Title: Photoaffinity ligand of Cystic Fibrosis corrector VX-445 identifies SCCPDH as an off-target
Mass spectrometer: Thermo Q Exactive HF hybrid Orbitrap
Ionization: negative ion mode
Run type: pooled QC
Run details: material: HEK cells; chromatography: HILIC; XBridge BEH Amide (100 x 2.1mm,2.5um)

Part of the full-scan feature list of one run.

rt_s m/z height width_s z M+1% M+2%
478 217.083 4.9e4 4 - - -
478 354.073 3.6e4 7 - - -
478 135.029 1.2e5 14 1 6 -
478 199.033 2.8e4 6 - - -
478 113.035 4.2e4 6 - - -
478 95.025 3.2e4 29 - - -
479 106.040 6.8e4 2 - - -
479 370.088 5.6e4 6 - - -
479 213.017 2.8e4 8 - - -
480 195.008 1.0e5 5 - - -
481 134.864 1.3e5 21 - - -
482 132.867 1.8e5 10 - - -
482 359.169 3.3e4 5 - - -
483 160.841 3.1e4 10 - - -
484 106.041 7.0e4 1 - - -
484 162.838 3.2e4 9 - - -
486 383.115 7.6e4 5 1 15 -
486 146.965 5.8e4 8 - - -
487 131.082 1.5e5 5 - - -
487 174.088 1.2e5 5 1 8 -
487 378.098 3.0e4 5 1 22 -
488 203.067 3.8e4 7 - - -
490 238.994 6.0e4 4 - - -
490 365.005 2.7e4 15 - - -
491 282.036 4.0e4 4 - - -
491 408.044 3.2e4 2 - - -
492 386.062 7.1e4 3 - - -
492 343.020 1.3e5 4 1 8 -
492 500.073 5.4e4 4 - - -
492 543.115 2.8e4 3 - - -
493 285.000 4.9e4 16 - - -
493 686.143 5.4e4 8 1 34 -
494 399.009 3.6e4 13 - - -
494 228.996 2.8e4 14 - - -
495 307.403 5.6e4 6 - - -
495 636.146 4.7e4 6 - - -
495 616.162 3.9e4 5 - - -
495 334.997 3.6e4 18 - - -
495 306.179 2.9e4 6 - - -
495 128.035 2.1e5 5 1 9 -
